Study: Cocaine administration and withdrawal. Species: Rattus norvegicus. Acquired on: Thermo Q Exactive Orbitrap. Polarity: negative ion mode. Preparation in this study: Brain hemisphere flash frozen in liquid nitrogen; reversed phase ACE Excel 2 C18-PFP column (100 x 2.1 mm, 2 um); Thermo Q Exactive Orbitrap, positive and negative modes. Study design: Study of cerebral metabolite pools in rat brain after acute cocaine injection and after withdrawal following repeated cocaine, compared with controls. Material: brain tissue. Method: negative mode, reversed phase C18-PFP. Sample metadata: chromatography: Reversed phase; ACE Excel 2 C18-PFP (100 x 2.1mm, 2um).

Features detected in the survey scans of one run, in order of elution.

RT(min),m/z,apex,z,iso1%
5.76,679.3,1.1e4,-,-
5.76,894.3,9.0e3,-,-
5.76,307.4,8.8e3,-,-
5.76,537.5,7.0e3,-,-
5.76,690.6,7.0e3,-,-
5.76,740.6,7.0e3,-,-
5.76,910.1,6.6e3,-,-
5.77,433.3,4.5e4,1,36
5.77,239.3,4.2e4,1,19
5.77,601.5,3.2e4,1,55
5.77,492.3,2.8e4,-,-
5.77,405.5,2.5e4,-,-
5.77,501.4,2.1e4,-,-
5.77,421.2,2.0e4,-,-
5.77,493.4,1.5e4,-,-
5.77,827.0,1.3e4,-,-
5.77,633.0,1.3e4,-,-
5.77,415.9,1.2e4,-,-
5.77,499.4,1.2e4,-,-
5.77,422.4,1.1e4,-,-
5.77,703.6,1.1e4,-,-
5.77,474.4,1.0e4,-,-
5.77,500.4,1.0e4,-,-
5.77,549.8,9.6e3,-,-
5.77,899.2,9.4e3,-,-
5.77,692.2,9.1e3,-,-
5.77,707.2,8.9e3,-,-
5.77,712.5,8.7e3,-,-
5.77,436.1,8.6e3,-,-
5.77,123.0,7.3e3,-,-
5.77,138.0,5.6e3,-,-
5.77,401.3,5.6e3,-,-
5.77,328.3,5.3e3,-,-
5.77,685.6,4.4e4,-,-
5.77,323.4,4.3e4,1,26
5.77,564.4,3.3e4,1,37
5.77,417.4,2.8e4,-,-
5.77,906.1,2.0e4,-,-
5.77,271.3,2.0e4,-,-
5.77,949.4,1.5e4,-,-
5.77,352.3,1.2e4,-,-
5.77,912.3,1.1e4,-,-
5.77,387.4,9.3e3,-,-
5.77,551.3,9.2e3,1,53
5.77,864.6,9.1e3,-,-
5.77,371.3,9.1e3,-,-
5.77,611.9,8.3e3,-,-
5.77,763.7,8.2e3,-,-
5.77,483.5,8.2e3,-,-
5.77,768.8,8.0e3,-,-
5.77,853.6,7.6e3,-,-
5.77,243.3,6.1e3,-,-
5.78,876.5,4.2e4,-,-
5.78,406.4,3.0e4,-,-
5.78,764.4,2.1e4,-,-
5.78,925.3,1.3e4,-,-
5.78,113.0,1.3e4,-,-
5.78,973.5,1.2e4,-,-
5.78,967.4,1.1e4,-,-
5.78,975.1,8.4e3,-,-
5.78,638.2,8.4e3,-,-
5.78,959.5,8.2e3,1,92
5.78,993.8,7.6e3,-,-
5.78,996.4,5.3e3,-,-
5.79,819.2,1.9e4,-,-
5.79,926.0,1.6e4,-,-
5.79,930.7,1.4e4,-,-
5.79,157.1,1.2e4,-,-
5.79,655.4,1.1e4,-,-
5.79,620.4,6.6e3,-,-
5.80,815.6,4.1e4,-,-
5.80,515.3,2.2e4,-,-
5.80,952.1,1.7e4,-,-
5.80,903.5,1.7e4,-,-
5.80,947.7,1.1e4,-,-
5.80,921.2,1.0e4,-,-
5.80,965.2,1.0e4,-,-
5.80,933.8,8.5e3,-,-
5.80,938.2,8.0e3,-,-
5.80,708.7,7.7e3,-,-
5.80,740.1,6.4e3,-,-
5.80,855.6,2.9e4,-,-
5.80,776.1,2.1e4,-,-
5.80,834.6,1.7e4,-,-
5.80,841.2,1.6e4,-,-
5.80,926.2,1.5e4,-,-
5.80,797.2,1.4e4,1,64
5.80,863.8,1.3e4,-,-
5.80,839.6,1.2e4,-,-
5.80,919.1,1.1e4,-,-
5.80,705.2,1.0e4,-,-
5.80,606.6,9.1e3,-,-
5.80,901.6,8.7e3,-,-
5.80,495.7,6.4e3,-,-
5.80,380.6,6.2e3,-,-
5.81,382.5,3.5e4,-,-
5.81,630.1,2.0e4,-,-
5.81,820.4,1.8e4,-,-
5.81,840.6,1.7e4,-,-
5.81,943.7,1.4e4,-,-
5.81,936.2,1.4e4,-,-
5.81,369.0,1.4e4,-,-
5.81,361.4,1.1e4,-,-
5.81,356.4,1.0e4,-,-
5.81,704.6,9.7e3,-,-
5.81,779.2,9.5e3,-,-
5.81,812.3,7.7e3,-,-
5.81,379.3,7.7e3,-,-
5.81,970.4,7.0e3,-,-
5.81,300.5,6.4e3,-,-
5.81,758.6,6.0e3,-,-
5.81,504.6,5.2e3,-,-
5.81,927.8,4.4e4,1,81
5.81,273.2,4.1e4,1,14
5.81,393.5,3.8e4,-,-
5.81,877.6,3.5e4,-,-
5.81,227.2,2.5e4,-,-
5.81,940.4,2.2e4,-,-
5.81,867.4,2.0e4,-,-
5.81,710.3,1.7e4,-,-
5.81,568.1,1.7e4,1,58
5.81,889.2,1.6e4,-,-
5.81,703.0,1.3e4,-,-
5.81,819.7,1.3e4,-,-
5.81,700.4,1.2e4,1,71
5.81,910.0,1.2e4,-,-
5.81,348.5,1.0e4,-,-
5.81,963.5,9.2e3,-,-
5.81,696.7,9.1e3,-,-
5.81,966.1,8.9e3,-,-
5.81,523.4,8.4e3,-,-
5.81,948.3,8.2e3,-,-
5.81,381.5,7.4e3,-,-
5.81,962.2,6.8e3,-,-
5.81,247.2,6.7e3,-,-
5.81,967.8,6.3e3,-,-
5.81,145.0,5.6e3,-,-
5.81,652.5,5.6e3,-,-
5.82,349.8,4.5e4,-,-
5.82,393.9,4.2e4,-,-
5.82,891.2,2.6e4,-,-
5.82,941.0,2.6e4,-,-
5.82,930.1,2.5e4,1,40
5.82,907.7,2.4e4,-,-
5.82,556.2,2.2e4,-,-
5.82,788.5,1.9e4,-,-
5.82,370.3,1.8e4,-,-
5.82,443.4,1.3e4,-,-
5.82,711.3,1.2e4,-,-
5.82,942.8,1.2e4,-,-
5.82,748.5,1.2e4,-,-
5.82,896.7,1.1e4,-,-
5.82,709.1,1.0e4,-,-
5.82,587.5,9.2e3,-,-
5.82,753.5,8.3e3,-,-
5.82,566.6,6.2e3,-,-
5.82,385.3,5.9e3,-,-
5.83,674.7,3.5e4,-,-
5.83,887.2,2.5e4,-,-
5.83,673.5,2.3e4,-,-
5.83,927.1,1.6e4,-,-
5.83,772.2,1.2e4,-,-
5.83,973.9,1.2e4,-,-
5.83,739.0,1.1e4,-,-
5.83,579.7,8.7e3,-,-
5.83,991.6,8.6e3,-,-
5.83,654.7,8.5e3,-,-
5.83,985.9,6.9e3,-,-
5.83,972.9,6.6e3,-,-
5.84,939.8,2.2e4,-,-
5.84,872.2,2.0e4,-,-
5.84,954.1,1.9e4,1,53
5.84,905.2,1.9e4,-,-
5.84,917.3,1.8e4,1,81
5.84,634.8,1.8e4,-,-
5.84,808.4,1.4e4,-,-
5.84,916.2,1.4e4,-,-
5.84,827.5,1.1e4,-,-
5.84,924.2,1.0e4,-,-
5.84,414.8,9.4e3,-,-
5.84,354.5,9.2e3,-,-
5.84,713.2,8.4e3,-,-
5.84,529.2,7.0e3,-,-
5.84,708.3,6.7e3,-,-
5.84,737.5,6.4e3,-,-
5.84,265.2,6.2e3,-,-
5.85,787.5,4.0e4,-,-
5.85,897.4,2.7e4,1,68
5.85,902.3,2.0e4,-,-
5.85,951.0,1.7e4,-,-
5.85,829.4,1.3e4,-,-
5.85,383.3,8.2e3,-,-
5.85,895.1,8.0e3,-,-
5.85,357.9,7.7e3,-,-
5.85,229.1,7.5e3,-,-
5.85,935.4,6.4e3,-,-
5.85,999.6,6.3e3,-,-
5.85,988.9,5.4e3,-,-
5.85,900.6,1.6e4,-,-
5.85,793.4,1.6e4,1,73
5.85,448.5,1.3e4,-,-
5.85,879.4,1.1e4,-,-
5.85,946.1,9.6e3,-,-
5.85,173.0,8.7e3,-,-
5.85,653.3,7.9e3,-,-
5.85,977.1,7.2e3,1,50
5.85,757.7,7.0e3,-,-
5.85,981.2,6.8e3,-,-
5.85,548.5,6.3e3,-,-
5.85,250.4,5.6e3,-,-
5.86,891.7,2.9e4,-,-
5.86,890.7,2.8e4,-,-
5.86,630.8,2.5e4,-,-
5.86,950.5,1.5e4,-,-
5.86,930.9,1.4e4,-,-
5.86,751.9,1.2e4,1,44
5.86,735.7,9.3e3,-,-
5.86,644.5,7.2e3,-,-
5.86,507.6,7.0e3,-,-
5.86,974.3,6.8e3,-,-
5.86,571.5,6.0e3,-,-
5.86,970.2,6.0e3,-,-
5.86,745.5,5.8e3,-,-
5.86,159.0,5.2e3,-,-
5.87,357.0,3.8e4,-,-
5.87,622.9,2.5e4,-,-
5.87,949.9,1.9e4,-,-
5.87,647.7,1.8e4,-,-
5.87,902.6,1.7e4,-,-
5.87,893.6,1.3e4,-,-
5.87,625.1,1.2e4,-,-
5.87,953.1,1.2e4,-,-
5.87,821.4,1.1e4,-,-
5.87,355.7,1.0e4,-,-
5.87,942.5,8.7e3,-,-
5.87,249.3,8.0e3,-,-
5.87,922.4,7.8e3,-,-
5.87,720.7,7.5e3,-,-
5.87,756.6,7.4e3,-,-
5.87,766.6,5.8e3,-,-
5.87,890.1,3.7e4,-,-
5.87,951.7,2.9e4,-,-
5.87,606.1,2.0e4,-,-
5.87,400.1,1.5e4,-,-
5.87,729.6,1.4e4,-,-
5.87,655.7,1.2e4,-,-
5.87,622.4,1.0e4,-,-
5.87,941.9,1.0e4,-,-
5.87,694.2,7.2e3,-,-
5.88,370.2,4.3e4,-,-
5.88,843.6,3.6e4,-,-
5.88,620.0,1.8e4,-,-
5.88,899.8,1.7e4,-,-
5.88,639.4,1.4e4,-,-
5.88,840.2,1.4e4,-,-
5.88,911.4,1.3e4,-,-
5.88,762.6,1.3e4,-,-
5.88,739.3,1.3e4,-,-
5.88,961.1,1.2e4,-,-
5.88,937.8,1.2e4,-,-
5.88,907.1,1.1e4,-,-
5.88,524.6,1.1e4,-,-
5.88,654.1,9.0e3,-,-
5.88,934.5,5.7e3,-,-
5.89,326.4,3.5e4,-,-
5.89,872.0,2.1e4,-,-
5.89,373.2,1.5e4,-,-
5.89,923.5,1.4e4,-,-
5.89,774.5,1.2e4,-,-
5.89,975.9,1.1e4,-,-
5.89,665.5,9.9e3,-,-
5.89,387.3,9.8e3,-,-
5.89,607.4,9.1e3,-,-
5.89,994.8,8.3e3,-,-
5.89,669.7,8.1e3,-,-
5.89,664.4,7.7e3,-,-
5.89,670.7,6.0e3,-,-
5.89,371.8,3.4e4,-,-
5.89,369.5,2.6e4,-,-
5.89,466.4,1.2e4,-,-
5.89,932.7,1.0e4,-,-
5.89,775.6,9.8e3,-,-
5.89,880.7,9.5e3,-,-
5.89,683.5,8.9e3,-,-
5.89,375.2,8.9e3,-,-
5.89,374.7,8.0e3,-,-
5.89,110.9,7.5e3,-,-
5.89,602.3,7.1e3,-,-
5.89,977.8,6.7e3,-,-
5.89,708.7,6.5e3,-,-
5.90,860.0,3.0e4,-,-
5.90,368.4,2.4e4,-,-
5.90,635.1,2.2e4,-,-
5.90,901.8,1.7e4,-,-
5.90,732.2,1.2e4,-,-
5.90,958.5,9.6e3,-,-
5.90,690.0,8.5e3,-,-
5.90,493.7,8.4e3,-,-
5.90,593.6,7.7e3,-,-
5.90,183.2,6.9e3,-,-
5.90,713.5,6.4e3,-,-
5.91,891.3,3.7e4,1,59
5.91,818.1,3.2e4,-,-
5.91,409.8,2.0e4,-,-
5.91,747.6,1.3e4,-,-
5.91,765.5,1.3e4,-,-
5.91,841.6,1.1e4,-,-
5.91,625.4,1.1e4,-,-
5.91,992.8,1.0e4,-,-
5.91,699.5,1.0e4,-,-
5.91,737.8,7.2e3,-,-
5.91,425.4,6.0e3,-,-
5.92,790.7,3.2e4,-,-
5.92,517.5,2.6e4,-,-
5.92,886.8,2.2e4,-,-
5.92,382.3,1.3e4,-,-
5.92,926.6,1.3e4,-,-
5.92,554.7,1.2e4,-,-
5.92,749.6,1.1e4,-,-
5.92,822.8,1.0e4,-,-
5.92,684.9,9.9e3,-,-
5.92,948.9,8.1e3,-,-
5.92,431.4,8.1e3,-,-
5.92,668.2,7.8e3,-,-
5.92,569.3,3.3e4,-,-
5.92,401.1,3.3e4,-,-
5.92,661.7,3.2e4,-,-
5.92,639.6,2.7e4,-,-
5.92,241.3,2.2e4,-,-
5.92,734.4,1.9e4,-,-
5.92,577.7,1.3e4,1,60
5.92,953.1,1.2e4,-,-
5.92,663.8,1.2e4,-,-
5.92,971.7,1.1e4,-,-
5.92,636.0,1.1e4,-,-
5.92,143.1,1.0e4,-,-
5.92,530.3,9.6e3,-,-
5.92,443.4,9.2e3,-,-
5.92,720.7,9.1e3,-,-
5.92,358.4,8.8e3,-,-
5.92,912.0,8.6e3,-,-
5.92,678.7,8.0e3,-,-
5.92,621.5,7.7e3,-,-
5.92,486.2,7.3e3,-,-
5.92,922.1,7.1e3,-,-
5.92,543.1,7.0e3,-,-
5.92,242.3,6.6e3,-,-
5.92,642.3,6.0e3,-,-
5.93,851.7,2.4e4,-,-
5.93,397.8,2.0e4,-,-
5.93,432.6,1.9e4,-,-
5.93,336.5,1.3e4,-,-
5.93,499.9,1.3e4,-,-
5.93,429.1,1.2e4,-,-
5.93,641.1,7.9e3,-,-
5.93,821.6,7.8e3,-,-
5.93,768.1,7.3e3,-,-
5.93,591.5,6.8e3,-,-
5.93,617.7,6.4e3,-,-
5.94,727.6,3.6e4,-,-
5.94,857.2,3.1e4,-,-
5.94,341.3,2.9e4,1,30
5.94,886.3,2.9e4,-,-
5.94,902.2,2.0e4,-,-
5.94,764.6,2.0e4,-,-
5.94,978.9,1.7e4,-,-
5.94,729.6,1.4e4,-,-
5.94,865.0,1.3e4,-,-
5.94,980.5,1.2e4,-,-
5.94,643.1,1.1e4,-,-
5.94,323.4,8.9e3,-,-
5.94,975.7,8.6e3,-,-
5.94,354.7,8.0e3,-,-
5.94,946.0,7.7e3,-,-
5.94,784.4,6.7e3,-,-
5.94,367.4,4.4e4,-,-
5.94,863.6,2.0e4,-,-
5.94,923.2,1.3e4,-,-
5.94,854.8,1.3e4,-,-
5.94,724.8,8.1e3,-,-
5.94,825.6,8.0e3,-,-
5.94,722.7,7.1e3,-,-
5.94,691.9,5.9e3,-,-
5.95,801.5,3.4e4,-,-
5.95,667.3,1.6e4,-,-
5.95,778.5,1.5e4,-,-
5.95,914.0,1.3e4,-,-
5.95,894.6,1.1e4,-,-
5.95,800.1,9.8e3,-,-
5.95,944.6,8.8e3,-,-
5.95,943.4,8.0e3,-,-
5.95,743.5,7.9e3,-,-
5.95,721.5,7.3e3,-,-
5.95,957.0,7.1e3,-,-
5.96,91.0,3.2e4,-,-
5.96,907.9,3.0e4,-,-
5.96,755.0,2.8e4,1,62
5.96,930.0,1.6e4,-,-
5.96,739.8,1.4e4,-,-
5.96,991.2,1.3e4,-,-
